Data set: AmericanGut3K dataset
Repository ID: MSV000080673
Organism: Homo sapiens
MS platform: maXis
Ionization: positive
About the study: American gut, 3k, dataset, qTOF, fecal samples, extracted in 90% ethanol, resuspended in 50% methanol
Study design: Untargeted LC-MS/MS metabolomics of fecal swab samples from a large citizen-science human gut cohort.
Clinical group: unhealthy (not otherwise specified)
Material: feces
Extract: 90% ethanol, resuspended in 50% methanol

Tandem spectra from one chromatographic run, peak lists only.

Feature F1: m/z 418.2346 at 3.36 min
418.2329 999
294.1573 597
293.1468 290
275.1379 64
249.1603 275
249.1166 59
221.1391 94
207.1117 99
193.0994 323
179.0876 49
177.1104 80
175.0860 60
133.0871 133
89.0577 123

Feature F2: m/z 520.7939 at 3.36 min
512.7794 348
512.2806 999
509.8016 157
501.2861 334
437.2431 121
349.1937 141
305.1628 190
283.1495 148
217.1014 157
195.1237 131
177.1158 196
133.0843 425
89.0583 317
87.0420 126

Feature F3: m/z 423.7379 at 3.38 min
415.7242 367
415.2263 943
405.2345 243
404.2346 384
393.2225 248
296.1590 389
285.1621 376
261.1326 282
259.1180 252
230.1154 435
177.1103 346
133.0858 943
89.0608 999
87.0432 235

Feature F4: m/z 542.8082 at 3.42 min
535.7970 97
535.2936 218
534.7966 452
534.2954 999
531.8137 158
523.8000 247
523.3046 275
437.2315 87
393.2069 139
305.1632 102
261.1344 121
177.1121 254
133.0871 375
89.0596 573

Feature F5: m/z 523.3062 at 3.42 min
521.2756 163
520.7729 161
520.2338 186
294.1662 173
283.1746 420
243.1232 293
239.1536 469
221.1422 171
195.1283 250
177.1115 370
155.0697 191
133.0872 823
89.0587 999
87.0415 201

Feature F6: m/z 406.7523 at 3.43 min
243.1496 81
221.1359 169
199.1281 167
193.0462 114
177.1129 608
155.0990 356
146.0951 123
133.0867 999
131.0682 63
124.0810 218
102.0673 323
89.0595 961
87.0448 118
80.0554 202

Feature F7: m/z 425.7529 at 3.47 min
417.2359 226
232.1254 140
221.1360 168
188.1055 283
177.1136 459
166.0899 138
155.0997 143
144.0777 270
133.0852 999
124.0810 145
103.0371 152
89.0600 813
87.0422 119
80.0538 138

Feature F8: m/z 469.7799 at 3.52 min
461.7698 269
461.2647 625
450.2736 290
254.1428 155
233.0706 126
232.1309 322
221.1379 263
210.1189 292
188.1027 381
177.1116 469
166.0907 359
144.0779 335
133.0854 780
89.0592 999

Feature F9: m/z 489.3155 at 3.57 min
487.2571 124
483.7810 186
483.2792 550
480.8046 253
429.1081 118
254.1432 213
232.1298 164
221.1397 247
210.1160 295
188.1040 315
177.1125 541
144.0795 122
133.0851 590
89.0593 999

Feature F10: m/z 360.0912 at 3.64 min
360.0907 999
331.0641 17
315.0671 16
299.0757 28
289.0583 18
287.0751 41
275.0574 67
274.0620 49
273.0597 336
260.0605 15
259.0532 24
258.0457 26
211.0773 19
177.0222 19

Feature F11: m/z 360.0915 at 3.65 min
360.0911 999
331.0634 13
315.0709 16
299.0750 19
289.0559 15
287.0740 36
275.0564 86
274.0616 61
273.0593 314
259.0505 18
258.0458 28
245.0395 14
211.0802 17
177.0209 29

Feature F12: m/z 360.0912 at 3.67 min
360.0914 999
331.0638 21
315.0724 19
299.0722 35
287.0775 49
275.0584 107
274.0630 80
273.0599 514
259.0538 29
258.0469 40
245.0402 35
211.0809 23
177.0224 46
152.0260 19

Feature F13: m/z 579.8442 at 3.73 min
579.8413 389
577.8687 167
577.3770 140
572.3431 166
571.8353 343
571.3276 273
563.2720 213
221.1393 265
199.1280 142
193.0495 578
177.1119 425
149.0248 147
133.0861 999
89.0587 822

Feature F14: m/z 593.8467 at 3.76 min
353.2148 130
276.1575 101
265.1624 143
254.1415 111
221.1377 98
210.1167 181
199.1235 106
188.1029 118
177.1117 299
175.1016 113
166.0933 155
133.0853 999
89.0597 618
87.0432 157

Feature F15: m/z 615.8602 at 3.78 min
613.3372 126
612.8823 205
612.3395 169
276.1525 130
265.1684 221
254.1435 201
221.1388 269
210.1165 185
188.1019 168
177.1121 494
144.0783 141
133.0867 958
89.0598 999
87.0421 100

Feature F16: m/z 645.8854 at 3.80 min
645.8875 999
643.9064 159
643.4095 300
638.3763 84
637.8793 152
637.3750 161
635.3987 124
634.8977 129
317.7018 63
254.1431 100
221.1389 87
177.1105 148
133.0863 419
89.0605 327

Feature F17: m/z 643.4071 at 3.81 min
643.4105 817
638.3770 153
637.8702 426
637.3707 534
635.3987 208
634.8948 470
626.2986 200
335.1541 145
276.1594 214
265.1667 246
221.1402 238
177.1126 423
133.0867 999
89.0590 675

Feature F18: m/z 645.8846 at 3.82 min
645.8829 907
643.9009 257
643.4105 230
643.3439 165
637.8817 185
637.3762 242
635.3900 309
634.8945 342
265.1693 150
221.1354 173
177.1120 659
144.0781 208
133.0855 999
89.0596 852

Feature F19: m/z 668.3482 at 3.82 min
668.3543 776
665.9181 406
665.4235 390
659.8926 191
659.3793 285
657.4103 232
656.9104 244
651.3303 341
221.1419 208
193.0494 999
177.1098 417
149.0217 193
133.0853 703
89.0594 577

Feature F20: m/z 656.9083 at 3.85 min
656.9139 213
655.3465 301
655.2956 237
534.2487 252
447.1819 164
303.1378 235
276.1700 179
254.1411 155
221.1375 248
210.1180 272
180.1037 213
177.1115 629
133.0868 999
89.0583 941

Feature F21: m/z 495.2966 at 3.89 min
495.2965 211
416.3408 51
415.3401 271
414.3364 999
398.3358 28
397.3297 184
396.3262 566

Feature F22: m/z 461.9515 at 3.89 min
265.1581 106
221.1403 138
177.1142 448
166.0893 202
155.0972 162
146.0941 198
134.0874 94
133.0868 999
124.0817 320
111.0727 126
102.0677 421
89.0599 899
87.0423 161
80.0548 412

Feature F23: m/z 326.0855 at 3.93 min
326.0874 999
311.0552 46
309.0602 43
308.2013 31
292.1205 73
291.1164 199
291.0798 25
290.1111 38
285.0601 61
284.2775 27
249.0794 92
246.0292 37
244.0323 41
182.0524 30

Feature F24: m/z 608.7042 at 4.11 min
606.3004 252
605.2935 217
411.2439 314
359.1889 271
303.1694 820
303.1343 263
221.1387 220
199.1301 369
180.1029 999
177.1130 295
168.1010 224
155.0967 269
133.0842 511
89.0590 527

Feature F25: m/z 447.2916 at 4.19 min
447.2928 999
445.1496 35
438.2541 35
431.3109 107
430.3331 118
429.3161 166
428.3167 526
413.3066 56
336.1248 35
301.1593 35
273.0630 34
128.0762 56
124.0808 35
81.0707 79

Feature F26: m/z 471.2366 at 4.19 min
469.2283 145
468.3111 185
453.2304 356
451.2170 139
407.2230 251
355.2633 489
337.2556 179
309.2631 171
302.1583 185
301.1559 999
215.1854 129
182.0794 135
157.1002 133
147.1158 143

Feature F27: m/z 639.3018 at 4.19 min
639.2989 999
431.1815 152
429.1683 608
413.1672 137
355.1666 116
302.1584 321
301.1575 507
282.1360 114
254.1072 99
208.1253 118
206.0803 99
196.0950 110
180.1031 120
133.0872 125

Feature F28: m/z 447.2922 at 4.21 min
447.2924 999
445.2195 28
433.2967 20
430.3256 43
429.3142 86
428.3170 295
415.2872 23
397.2719 47
379.2586 21
303.2115 21
301.1592 33
271.2053 26
188.1024 29
133.0873 21

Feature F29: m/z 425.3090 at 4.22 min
423.2699 213
423.1915 97
406.2497 128
251.1895 108
193.1196 102
179.0993 108
176.1349 128
175.1319 176
171.1182 133
123.1155 99
118.0940 241
117.0906 999
112.0322 97
87.0394 94

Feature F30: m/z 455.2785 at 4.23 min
455.2732 999
453.3171 365
453.2284 220
452.3153 351
357.2835 431
356.2679 258
355.2649 689
257.1267 196
180.1015 227
175.1475 251
156.0766 196
149.1292 172
133.0880 344
119.0836 165
